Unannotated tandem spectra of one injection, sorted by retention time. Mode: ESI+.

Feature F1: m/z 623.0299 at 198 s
(101.047, 30)  (115.099, 28)  (153.063, 37)  (184.173, 27)  (212.111, 28)  (229.160, 26)  (245.133, 47)  (251.198, 26)  (287.949, 26)  (328.209, 33)  (331.968, 25)  (332.932, 26)  (369.147, 28)  (415.972, 35)  (416.992, 30)  (422.237, 29)  (439.146, 27)  (453.745, 33)  (473.657, 27)  (540.003, 97)  (558.009, 37)  (623.037, 100)

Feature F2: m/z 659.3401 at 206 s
(86.104, 13)  (88.041, 15)  (110.074, 16)  (151.007, 14)  (155.126, 15)  (169.101, 13)  (209.096, 13)  (217.132, 24)  (240.172, 13)  (241.162, 13)  (245.116, 100)  (246.118, 34)  (299.236, 13)  (314.180, 14)  (316.165, 18)  (323.122, 14)  (323.172, 15)  (325.194, 14)  (356.189, 13)  (376.092, 16)  (471.215, 14)  (490.237, 13)

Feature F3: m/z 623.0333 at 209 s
(116.073, 29)  (159.080, 22)  (169.135, 36)  (171.077, 31)  (244.127, 37)  (249.164, 28)  (256.131, 39)  (268.129, 21)  (268.226, 23)  (269.934, 25)  (290.929, 24)  (309.947, 26)  (351.676, 22)  (357.215, 35)  (395.173, 22)  (413.980, 28)  (455.992, 30)  (475.993, 31)  (477.974, 27)  (540.004, 100)  (557.227, 24)  (623.030, 59)

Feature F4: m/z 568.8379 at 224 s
(86.100, 6)  (133.061, 7)  (143.120, 7)  (152.059, 6)  (171.116, 6)  (201.123, 7)  (213.086, 14)  (213.124, 8)  (217.126, 6)  (227.106, 6)  (230.114, 100)  (231.103, 6)  (249.120, 7)  (283.153, 6)  (329.183, 8)  (413.505, 7)  (437.208, 6)  (437.286, 6)  (468.254, 10)  (469.238, 10)  (474.783, 7)  (507.232, 6)

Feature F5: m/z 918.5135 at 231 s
(129.108, 59)  (142.126, 61)  (229.117, 60)  (229.969, 57)  (300.121, 56)  (344.183, 66)  (360.193, 59)  (367.138, 56)  (388.714, 57)  (395.278, 63)  (424.266, 67)  (429.185, 63)  (437.228, 69)  (438.197, 63)  (470.051, 61)  (471.237, 57)  (474.219, 62)  (587.296, 62)  (628.624, 67)  (638.320, 100)  (656.337, 58)  (669.359, 59)

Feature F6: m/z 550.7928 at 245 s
(54.004, 9)  (116.073, 21)  (136.080, 8)  (183.151, 9)  (213.087, 20)  (217.136, 24)  (230.114, 100)  (231.115, 8)  (235.146, 13)  (237.116, 9)  (240.170, 8)  (263.140, 8)  (265.155, 8)  (337.220, 8)  (344.196, 8)  (365.038, 8)  (365.218, 15)  (366.215, 9)  (399.207, 9)  (400.193, 9)  (431.210, 10)  (445.174, 8)

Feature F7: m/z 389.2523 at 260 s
(91.055, 11)  (118.092, 13)  (120.084, 8)  (121.024, 13)  (126.044, 14)  (135.091, 10)  (149.025, 22)  (154.051, 15)  (197.075, 8)  (203.104, 14)  (208.094, 12)  (215.115, 10)  (222.122, 11)  (256.147, 14)  (264.068, 9)  (276.023, 8)  (319.129, 11)  (327.201, 8)  (347.858, 14)  (386.264, 8)  (387.236, 15)  (389.250, 100)

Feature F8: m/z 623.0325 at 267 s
(120.085, 29)  (185.196, 15)  (187.147, 19)  (231.115, 43)  (236.148, 15)  (249.127, 17)  (331.952, 20)  (332.091, 14)  (342.188, 16)  (359.145, 18)  (393.974, 24)  (402.149, 15)  (415.969, 17)  (428.238, 15)  (456.001, 24)  (457.994, 17)  (475.992, 23)  (478.057, 14)  (540.005, 100)  (541.004, 15)  (558.024, 33)  (623.036, 64)

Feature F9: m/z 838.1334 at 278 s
(116.032, 13)  (242.156, 17)  (245.113, 100)  (245.152, 19)  (246.117, 14)  (357.185, 18)  (376.185, 12)  (381.182, 15)  (504.277, 15)  (583.323, 32)  (584.323, 14)  (585.328, 14)  (637.858, 16)  (638.345, 16)  (653.363, 25)  (678.943, 14)  (704.417, 14)  (724.341, 12)  (745.372, 15)  (756.074, 14)  (827.442, 15)  (828.435, 13)

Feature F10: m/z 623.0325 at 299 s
(86.105, 35)  (159.911, 24)  (173.155, 25)  (203.974, 29)  (271.262, 22)  (289.938, 26)  (292.977, 24)  (331.946, 37)  (332.247, 27)  (332.943, 25)  (393.988, 26)  (413.961, 24)  (415.978, 22)  (457.972, 30)  (475.984, 40)  (477.987, 42)  (540.008, 100)  (540.067, 29)  (558.016, 33)  (602.017, 34)  (621.345, 31)  (623.035, 70)

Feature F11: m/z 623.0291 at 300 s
(131.992, 16)  (141.106, 12)  (168.033, 13)  (188.028, 12)  (212.916, 17)  (229.114, 15)  (241.082, 12)  (251.217, 15)  (255.082, 12)  (267.945, 12)  (269.943, 16)  (287.967, 15)  (351.966, 13)  (415.993, 13)  (416.968, 15)  (433.010, 16)  (475.992, 23)  (517.996, 15)  (540.005, 37)  (558.016, 31)  (620.788, 16)  (623.032, 100)

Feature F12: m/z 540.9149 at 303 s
(131.003, 18)  (153.004, 50)  (158.099, 17)  (183.079, 16)  (197.059, 18)  (200.953, 30)  (210.069, 46)  (211.154, 14)  (212.951, 15)  (226.932, 16)  (263.829, 16)  (352.949, 89)  (354.946, 96)  (355.208, 14)  (355.951, 17)  (379.034, 44)  (381.033, 100)  (382.038, 28)  (442.935, 18)  (444.928, 21)  (538.913, 23)  (540.914, 32)

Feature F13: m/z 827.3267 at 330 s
(86.098, 11)  (132.105, 11)  (157.093, 13)  (166.085, 10)  (189.107, 11)  (204.068, 9)  (205.035, 9)  (213.061, 10)  (216.096, 9)  (234.175, 9)  (246.866, 10)  (304.781, 9)  (306.181, 10)  (388.404, 11)  (425.155, 100)  (426.162, 17)  (580.936, 10)  (627.104, 10)  (637.335, 12)  (664.635, 10)  (736.913, 9)  (755.637, 14)

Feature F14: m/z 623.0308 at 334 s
(115.043, 22)  (130.102, 16)  (146.007, 18)  (211.934, 16)  (268.995, 24)  (292.920, 21)  (302.363, 16)  (309.955, 22)  (338.977, 18)  (375.954, 17)  (381.252, 19)  (410.181, 16)  (416.956, 18)  (455.984, 16)  (475.985, 19)  (477.987, 16)  (480.208, 16)  (496.784, 16)  (540.009, 53)  (558.022, 22)  (621.421, 100)  (623.033, 69)

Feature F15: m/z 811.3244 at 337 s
(101.972, 3)  (115.959, 3)  (169.057, 3)  (170.970, 3)  (274.226, 3)  (291.006, 3)  (347.165, 3)  (362.917, 3)  (387.185, 3)  (409.162, 27)  (410.170, 7)  (423.201, 3)  (425.136, 100)  (425.193, 3)  (426.139, 23)  (427.132, 12)  (427.292, 3)  (428.136, 4)  (429.164, 4)  (452.890, 3)  (617.830, 3)  (625.278, 3)

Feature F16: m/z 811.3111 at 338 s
(86.094, 2)  (185.892, 2)  (272.343, 2)  (307.222, 2)  (319.345, 2)  (387.175, 3)  (389.192, 2)  (391.855, 2)  (401.208, 2)  (403.214, 2)  (409.162, 13)  (410.159, 6)  (424.462, 1)  (425.135, 100)  (425.198, 2)  (425.290, 2)  (426.141, 24)  (426.230, 2)  (427.139, 12)  (428.145, 5)  (429.790, 2)  (556.303, 2)

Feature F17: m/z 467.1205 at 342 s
(86.098, 12)  (96.082, 16)  (120.077, 13)  (137.067, 10)  (143.006, 11)  (162.995, 9)  (165.162, 11)  (168.100, 14)  (226.983, 11)  (252.135, 13)  (261.118, 8)  (265.161, 12)  (316.917, 11)  (323.326, 9)  (331.006, 8)  (334.828, 10)  (346.817, 13)  (359.047, 12)  (370.998, 9)  (409.159, 100)  (409.203, 14)  (410.162, 27)

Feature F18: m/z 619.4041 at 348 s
(100.001, 36)  (145.051, 36)  (187.141, 32)  (243.946, 45)  (263.978, 36)  (287.939, 31)  (288.932, 41)  (290.936, 35)  (292.919, 42)  (312.154, 33)  (336.949, 31)  (372.957, 38)  (379.036, 36)  (442.916, 37)  (453.185, 58)  (457.271, 44)  (477.984, 43)  (511.247, 33)  (540.010, 35)  (558.021, 57)  (589.322, 33)  (619.397, 100)

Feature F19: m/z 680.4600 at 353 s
(102.055, 18)  (121.086, 20)  (126.057, 21)  (136.082, 26)  (195.082, 18)  (202.116, 27)  (206.086, 23)  (262.150, 18)  (292.001, 25)  (367.019, 19)  (396.160, 18)  (401.046, 20)  (409.151, 20)  (423.137, 24)  (439.263, 19)  (447.105, 24)  (450.183, 18)  (453.186, 26)  (486.207, 25)  (516.987, 26)  (565.214, 23)  (680.466, 100)

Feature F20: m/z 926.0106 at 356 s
(162.073, 11)  (164.081, 14)  (173.056, 12)  (181.129, 12)  (185.169, 9)  (201.123, 12)  (287.013, 10)  (292.028, 10)  (345.024, 9)  (411.160, 11)  (552.741, 11)  (570.667, 11)  (572.987, 11)  (644.023, 13)  (657.996, 16)  (678.001, 12)  (809.944, 10)  (922.009, 100)  (922.633, 10)  (923.020, 50)  (923.158, 9)  (924.034, 12)

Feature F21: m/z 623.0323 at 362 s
(127.088, 19)  (168.007, 19)  (247.999, 18)  (290.929, 18)  (290.959, 23)  (343.129, 18)  (395.961, 19)  (409.180, 19)  (410.185, 20)  (413.983, 34)  (475.989, 23)  (477.993, 23)  (478.093, 19)  (478.967, 18)  (481.577, 20)  (516.727, 22)  (540.008, 60)  (540.112, 19)  (558.019, 32)  (574.315, 18)  (621.413, 28)  (623.031, 100)

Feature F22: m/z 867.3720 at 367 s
(136.077, 3)  (189.090, 3)  (393.293, 2)  (398.696, 2)  (415.160, 2)  (415.230, 3)  (419.216, 2)  (437.132, 2)  (437.191, 6)  (438.195, 3)  (440.125, 3)  (453.167, 100)  (453.906, 2)  (454.092, 3)  (454.171, 21)  (455.016, 3)  (455.166, 17)  (456.171, 3)  (457.028, 2)  (578.964, 2)  (581.032, 3)  (742.975, 3)

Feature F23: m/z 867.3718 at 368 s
(114.011, 5)  (134.077, 4)  (185.048, 3)  (237.114, 4)  (380.903, 4)  (403.002, 5)  (437.194, 14)  (438.198, 3)  (451.196, 3)  (452.412, 4)  (453.102, 3)  (453.168, 100)  (453.244, 5)  (454.169, 27)  (454.244, 4)  (455.164, 15)  (456.166, 3)  (457.198, 3)  (563.023, 3)  (569.305, 4)  (730.555, 3)  (772.959, 4)

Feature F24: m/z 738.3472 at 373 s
(115.038, 15)  (184.078, 20)  (185.075, 10)  (195.099, 9)  (242.136, 12)  (262.752, 11)  (300.159, 10)  (324.141, 22)  (338.242, 10)  (357.128, 10)  (397.784, 10)  (401.010, 9)  (437.192, 100)  (438.200, 27)  (452.176, 11)  (468.140, 10)  (513.024, 10)  (566.860, 11)  (572.668, 11)  (638.345, 11)  (643.211, 10)  (729.346, 13)

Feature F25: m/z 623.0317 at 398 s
(110.058, 29)  (184.194, 27)  (190.976, 25)  (204.978, 38)  (249.186, 26)  (274.935, 25)  (288.939, 25)  (331.987, 35)  (339.290, 30)  (391.985, 26)  (393.978, 53)  (413.989, 53)  (415.966, 28)  (441.242, 28)  (443.247, 29)  (449.201, 30)  (455.986, 27)  (476.003, 37)  (540.009, 97)  (620.829, 31)  (621.300, 31)  (623.031, 100)

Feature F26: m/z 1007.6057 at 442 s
(68.892, 13)  (184.070, 14)  (218.922, 13)  (237.892, 16)  (238.079, 14)  (341.296, 13)  (366.132, 12)  (414.265, 12)  (450.765, 12)  (481.236, 12)  (485.791, 11)  (497.462, 15)  (504.302, 21)  (525.366, 11)  (526.009, 16)  (526.289, 100)  (527.300, 32)  (528.289, 14)  (627.543, 13)  (817.246, 11)  (899.526, 16)  (917.995, 13)

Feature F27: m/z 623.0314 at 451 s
(171.015, 29)  (185.963, 27)  (248.920, 29)  (268.995, 26)  (288.939, 25)  (315.115, 34)  (315.193, 27)  (318.969, 27)  (337.018, 25)  (375.962, 31)  (393.964, 29)  (415.974, 39)  (455.977, 36)  (459.327, 28)  (475.502, 27)  (476.001, 38)  (477.989, 66)  (540.009, 100)  (559.036, 26)  (567.111, 31)  (616.804, 25)  (623.027, 57)

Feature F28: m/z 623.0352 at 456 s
(184.089, 39)  (192.040, 30)  (252.280, 29)  (269.967, 30)  (286.315, 30)  (311.943, 31)  (319.223, 100)  (320.227, 30)  (323.256, 79)  (323.851, 37)  (324.253, 45)  (325.234, 57)  (426.405, 32)  (455.976, 33)  (476.003, 35)  (477.990, 36)  (540.008, 83)  (541.010, 32)  (558.027, 47)  (607.885, 32)  (619.444, 32)  (623.032, 36)

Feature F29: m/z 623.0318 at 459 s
(107.968, 25)  (133.084, 25)  (152.081, 24)  (173.080, 24)  (180.984, 23)  (213.212, 25)  (245.937, 22)  (261.185, 26)  (321.240, 22)  (323.255, 25)  (325.241, 27)  (332.135, 24)  (338.209, 29)  (353.965, 24)  (391.977, 23)  (415.965, 32)  (477.992, 41)  (540.008, 40)  (555.001, 26)  (620.472, 30)  (621.428, 24)  (623.029, 100)

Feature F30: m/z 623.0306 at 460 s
(242.281, 32)  (264.272, 26)  (289.953, 26)  (291.922, 29)  (321.235, 43)  (335.957, 24)  (349.967, 26)  (395.998, 28)  (434.957, 28)  (439.400, 27)  (455.987, 79)  (457.968, 26)  (476.019, 39)  (477.994, 43)  (540.009, 100)  (577.129, 27)  (605.599, 30)  (619.348, 27)  (620.381, 26)  (620.443, 47)  (621.451, 26)  (623.031, 69)

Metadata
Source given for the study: Homo sapiens
Instrument: maXis
Preparation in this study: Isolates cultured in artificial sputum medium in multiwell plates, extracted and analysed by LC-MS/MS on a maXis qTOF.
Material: culture
Medium: artificial sputum medium
Project: CF Strains ASM Media
